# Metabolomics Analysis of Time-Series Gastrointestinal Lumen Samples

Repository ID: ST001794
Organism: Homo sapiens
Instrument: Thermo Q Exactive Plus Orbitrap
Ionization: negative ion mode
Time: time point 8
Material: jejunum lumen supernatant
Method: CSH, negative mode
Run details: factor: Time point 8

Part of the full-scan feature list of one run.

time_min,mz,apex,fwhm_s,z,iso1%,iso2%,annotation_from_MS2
7.93,141.0154,1.5e7,3,-,-,-,
8.00,141.0154,1.7e7,5,-,-,-,
8.00,126.9997,2.1e6,5,-,-,-,
8.00,212.1311,1.5e6,18,-,-,-,
8.04,141.0154,1.6e7,2,-,-,-,
8.10,141.0154,1.7e7,4,-,-,-,
8.20,212.1282,1.5e6,4,-,-,-,
8.20,141.0154,1.7e7,3,-,-,-,
8.23,141.0154,1.8e7,2,-,-,-,
8.23,126.9997,2.6e6,12,-,-,-,
8.27,709.5973,6.3e6,5,1,50,12,
8.27,685.5529,2.5e6,5,1,55,38,
8.27,695.5818,1.6e6,4,1,48,10,
8.27,141.0154,1.9e7,4,-,-,-,
8.31,212.0194,1.4e6,7,1,11,-,
8.32,212.0166,1.5e6,27,1,10,4,
8.42,126.9997,2.5e6,7,-,-,-,
8.43,141.0154,1.9e7,3,-,-,-,
8.49,141.0153,2.0e7,4,-,-,-,
8.58,212.0649,2.6e6,2,-,-,-,
8.59,212.0168,1.5e6,31,1,11,-,
8.71,141.0154,2.1e7,5,-,-,-,
8.76,212.1283,1.4e6,8,-,-,-,
8.76,141.0154,2.1e7,3,-,-,-,
8.80,141.0154,2.2e7,3,-,-,-,
8.81,126.9997,2.9e6,7,-,-,-,
8.83,212.1315,1.5e6,19,1,10,-,
8.85,141.0154,2.3e7,5,-,-,-,
8.87,737.6289,1.6e6,5,1,54,10,
8.88,126.9999,2.4e6,2,-,-,-,
9.01,126.9999,2.9e6,2,-,-,-,
9.04,212.0184,1.5e6,15,-,-,-,
9.07,141.0154,2.3e7,4,-,-,-,
9.16,212.0155,1.4e6,8,-,-,-,
9.19,212.1282,1.4e6,6,-,-,-,
9.21,141.0154,2.3e7,3,-,-,-,
9.24,212.1328,1.4e6,6,-,-,-,
9.29,141.0154,2.5e7,5,-,-,-,
9.36,141.0154,2.5e7,3,-,-,-,
9.39,212.0176,1.5e6,4,-,-,-,
9.47,141.0154,2.6e7,4,-,-,-,
9.50,212.0171,1.5e6,9,-,-,-,
9.56,126.9997,3.7e6,11,-,-,-,
9.58,141.0154,2.7e7,5,-,-,-,
9.61,212.0646,2.8e6,2,-,-,-,
9.63,141.0154,2.6e7,3,-,-,-,
9.63,126.9997,3.6e6,4,-,-,-,
9.73,141.0154,2.7e7,5,-,-,-,
9.75,126.9999,3.4e6,2,-,-,-,
9.78,126.9997,3.8e6,5,-,-,-,
9.86,141.0154,2.9e7,8,-,-,-,
9.89,212.0159,1.5e6,22,1,11,-,
9.94,126.9997,3.8e6,6,-,-,-,
10.00,212.1296,1.6e6,16,-,-,-,
10.02,126.9997,4.0e6,7,-,-,-,
10.02,141.0154,2.9e7,10,-,-,-,
10.06,126.9998,3.9e6,2,-,-,-,
10.14,212.0163,1.6e6,9,-,-,-,
10.22,141.0154,3.3e7,10,-,-,-,
10.22,377.2717,6.8e6,10,1,22,5,
10.22,505.3739,5.9e6,7,-,-,-,
10.22,126.9997,4.3e6,10,-,-,-,
10.22,463.3269,3.2e6,10,1,38,11,
10.22,367.2429,2.0e6,31,1,23,39,
10.22,491.3581,1.7e6,9,1,38,11,
10.22,433.3341,1.6e6,11,-,-,-,
10.24,141.0154,3.1e7,3,-,-,-,
10.28,212.0188,1.5e6,2,-,-,-,
10.37,141.0154,3.0e7,3,-,-,-,
10.38,212.0182,1.5e6,8,-,-,-,
10.43,126.9997,4.6e6,4,-,-,-,
10.51,141.0154,3.4e7,7,-,-,-,
10.52,212.0156,1.7e6,9,-,-,-,
10.54,141.0154,3.8e7,2,-,-,-,
10.55,505.3738,8.3e6,10,1,33,7,
10.55,217.0018,5.3e6,262,-,-,-,
10.55,463.3269,4.9e6,10,1,33,8,
10.55,126.9999,4.6e6,2,-,-,-,
10.55,433.3341,2.6e6,10,1,28,-,
10.55,283.2633,2.0e6,11,1,19,-,
10.55,358.1502,1.5e6,11,1,21,4,
10.60,141.0154,3.6e7,11,-,-,-,
10.61,126.9997,4.7e6,7,-,-,-,
10.63,158.9740,3.1e6,17,1,4,-,
10.63,367.2429,1.6e6,16,1,23,-,
10.67,126.9997,4.3e6,2,-,-,-,
10.76,141.0154,3.3e7,3,-,-,-,
10.78,212.0188,1.6e6,19,-,-,-,
10.86,505.3738,7.6e6,11,-,-,-,
10.86,433.3340,2.6e6,11,-,-,-,
10.87,126.9997,4.6e6,9,-,-,-,
10.87,212.1313,1.7e6,23,1,11,-,
10.87,154.9459,1.4e6,61,-,-,-,
10.88,212.1277,1.5e6,6,1,12,-,
10.91,141.0154,4.1e7,11,-,-,-,
10.91,244.0637,2.5e6,10,1,8,-,
10.92,184.0422,1.6e6,10,-,-,-,
10.94,463.3268,4.4e6,10,-,-,-,
10.96,464.3290,1.5e6,10,-,-,-,
11.08,141.0154,3.4e7,4,-,-,-,
11.08,126.9997,4.5e6,6,-,-,-,
11.10,158.9740,2.8e6,47,-,-,-,
11.17,141.0154,3.6e7,5,-,-,-,
11.25,212.0197,1.4e6,6,1,12,-,
11.27,141.0154,3.8e7,3,-,-,-,
11.28,212.0164,1.7e6,12,1,12,-,
11.30,126.9997,5.3e6,12,-,-,-,
11.30,141.0154,3.8e7,13,-,-,-,
11.30,506.3761,2.4e6,7,1,25,-,
11.49,291.0066,1.8e6,143,-,-,-,
11.49,373.0093,1.7e6,120,1,12,-,
11.59,212.1285,1.4e6,3,-,-,-,
11.60,212.0187,1.6e6,11,-,-,-,
11.68,126.9999,4.7e6,3,-,-,-,
11.72,367.2429,1.8e6,47,-,-,-,
11.75,212.1332,1.4e6,6,1,12,-,
11.75,212.0162,1.7e6,12,1,11,-,
11.76,212.0197,1.5e6,4,1,12,-,
11.78,141.0154,4.7e7,15,-,-,-,
11.78,391.2874,3.1e7,38,-,-,-,
11.78,126.9997,4.9e6,8,-,-,-,
11.84,392.2905,7.8e6,38,-,-,-,
11.84,463.3269,4.5e6,25,1,34,-,
11.84,505.3739,7.4e6,26,1,37,-,C27H53O8-
11.85,212.1295,1.6e6,21,1,10,-,
11.87,141.0154,3.4e7,3,-,-,-,
11.87,126.9997,4.4e6,4,-,-,-,
11.93,491.3580,1.5e6,16,-,-,-,
11.96,141.0154,3.4e7,9,-,-,-,
12.04,212.1329,1.4e6,7,-,-,-,
12.06,141.0154,3.0e7,6,-,-,-,
12.08,367.2429,3.4e6,39,1,22,-,
12.11,126.9997,2.4e6,3,-,-,-,
12.15,126.9997,2.0e6,4,-,-,-,
12.16,369.2395,1.4e6,34,-,-,-,
12.20,212.1290,1.4e6,6,-,-,-,
12.22,126.9997,1.7e6,6,1,4,-,
12.22,255.2321,3.2e6,58,-,-,-,
12.22,283.2634,2.7e6,58,-,-,-,
12.22,393.2823,2.2e6,42,-,-,-,
12.23,141.0154,2.6e7,8,-,-,-,
12.25,212.1321,1.4e6,5,1,10,-,
12.33,143.1062,1.6e6,42,-,-,-,
12.38,141.0154,2.4e7,4,-,-,-,
12.38,1025.9618,1.4e6,2,1,60,32,
12.43,434.3372,1.6e6,33,1,14,-,
12.46,141.0154,2.3e7,9,-,-,-,
12.59,126.9997,2.0e6,7,-,-,-,
12.61,141.0154,2.7e7,4,-,-,-,
12.62,433.3341,6.0e6,33,-,-,-,
12.68,288.0298,3.2e6,11,1,14,2,
12.68,197.0475,3.2e6,27,1,4,4,C6H13O5S-
12.68,235.9726,2.2e6,5,-,-,-,
12.68,287.9935,3.4e6,4,1,12,-,
12.70,358.9940,5.1e6,2,1,8,-,
12.70,440.9967,4.6e6,2,-,-,-,
12.70,522.9996,4.4e6,2,1,14,-,
12.70,244.0638,3.4e6,4,1,7,-,
12.70,605.0030,3.4e6,2,-,-,-,
12.70,687.0061,2.8e6,2,-,-,-,
12.70,184.0422,2.6e6,4,1,8,6,
12.70,276.9909,2.5e6,2,-,-,-,
12.70,166.0316,1.5e6,4,1,10,-,
12.70,508.9841,1.4e6,2,-,-,-,
12.70,426.9811,1.4e6,2,-,-,-,
12.71,141.0154,1.8e8,2,1,5,1,
12.71,305.0222,4.3e7,2,1,9,2,
12.71,387.0251,3.9e7,2,1,11,2,
12.71,223.0189,2.3e7,2,1,7,1,
12.71,469.0279,2.2e7,2,1,15,3,
12.71,373.0094,1.7e7,2,1,10,3,
12.71,126.9997,1.5e7,3,1,4,1,
12.71,551.0310,1.5e7,2,1,12,-,
12.71,455.0125,1.3e7,2,1,14,-,
12.71,291.0067,1.2e7,2,1,9,-,
12.71,537.0153,9.6e6,2,1,15,-,
12.71,633.0342,8.6e6,2,1,17,-,
12.71,619.0185,6.9e6,2,1,15,-,
12.71,701.0217,5.0e6,2,-,-,-,
12.71,715.0377,4.9e6,2,-,-,-,
12.71,209.0033,3.8e6,3,1,7,-,
12.71,217.0019,3.1e6,3,1,10,-,
12.71,783.0252,2.3e6,2,-,-,-,
12.71,358.1503,2.2e6,4,1,21,-,
12.71,797.0406,2.1e6,2,-,-,-,
12.71,427.0174,2.0e6,2,-,-,-,
12.71,345.0145,1.8e6,2,-,-,-,
12.71,234.9748,1.6e6,3,1,7,42,
12.72,158.9740,1.8e7,7,1,3,3,
12.72,159.9742,2.2e6,6,1,8,-,
